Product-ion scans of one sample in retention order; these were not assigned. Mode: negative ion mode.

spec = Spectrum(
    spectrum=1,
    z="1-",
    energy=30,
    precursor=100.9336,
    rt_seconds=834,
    peaks=[(52.2967,100.0),(97.4400,97.9),(66.2047,73.2),(51.5798,71.7),(89.3309,71.6),(71.1670,68.5),(56.7504,64.5)]
)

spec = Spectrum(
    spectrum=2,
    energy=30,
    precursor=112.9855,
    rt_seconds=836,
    peaks=[(84.1118,100.0),(80.8469,90.6),(71.0303,90.0),(73.5594,82.2)]
)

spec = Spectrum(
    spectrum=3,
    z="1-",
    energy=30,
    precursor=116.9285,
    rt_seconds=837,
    peaks=[(68.0603,100.0),(68.0154,16.0),(87.9895,15.0),(68.9959,14.8)]
)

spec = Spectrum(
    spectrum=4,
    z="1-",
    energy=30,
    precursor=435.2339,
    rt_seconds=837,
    peaks=[(299.2590,100.0),(112.9855,87.2),(367.2465,82.4),(300.2645,6.0),(368.2510,4.3),(435.2346,4.2),(319.2240,3.6),(367.2922,3.3),(290.9188,2.9),(61.9883,2.4)]
)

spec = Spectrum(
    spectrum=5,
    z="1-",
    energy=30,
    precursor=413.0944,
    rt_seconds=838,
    peaks=[(205.9233,100.0),(249.7173,91.6),(67.9526,88.2),(68.0954,83.9),(93.0186,82.9),(189.0677,81.4),(120.1355,78.4)]
)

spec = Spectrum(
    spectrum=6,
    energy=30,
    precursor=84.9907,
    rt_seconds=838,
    peaks=[(68.3943,100.0),(77.8190,21.4)]
)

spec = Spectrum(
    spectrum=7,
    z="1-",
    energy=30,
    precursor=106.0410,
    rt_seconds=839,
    peaks=[(69.8850,100.0),(76.0355,97.9),(69.8884,88.2),(65.9398,81.9),(96.9296,79.2)]
)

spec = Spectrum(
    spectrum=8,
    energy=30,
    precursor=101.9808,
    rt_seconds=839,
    peaks=[(59.8852,100.0)]
)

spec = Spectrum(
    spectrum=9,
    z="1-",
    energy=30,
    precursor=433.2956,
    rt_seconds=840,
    peaks=[(433.2922,100.0),(373.2747,19.3),(59.0138,14.6),(135.0450,12.6),(177.0919,9.9),(162.0684,7.9),(78.9589,5.1),(67.9632,4.9),(255.1970,3.1),(150.0676,2.4),(415.2842,2.3),(374.2783,1.0),(136.0480,0.6)]
)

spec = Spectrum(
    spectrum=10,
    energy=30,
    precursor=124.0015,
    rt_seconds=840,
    peaks=[(110.3131,100.0),(56.1611,88.5),(56.8931,87.2),(58.4957,86.6),(110.9631,83.3)]
)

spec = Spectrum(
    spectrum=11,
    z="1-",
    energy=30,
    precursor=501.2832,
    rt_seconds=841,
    peaks=[(501.2811,100.0),(433.2964,45.4),(373.2759,13.2),(59.0138,9.7),(378.2955,7.1),(451.3058,6.8),(182.9956,6.0),(250.9790,5.8),(279.9157,5.5)]
)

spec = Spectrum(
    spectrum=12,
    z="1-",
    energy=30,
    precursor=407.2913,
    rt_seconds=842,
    peaks=[(84.0089,100.0),(68.0563,37.1),(297.2391,7.4),(351.1969,5.5),(228.1924,5.5),(113.0602,5.2),(53.0453,4.0)]
)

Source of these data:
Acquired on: Thermo Scientific Q Exactive Plus
Accession: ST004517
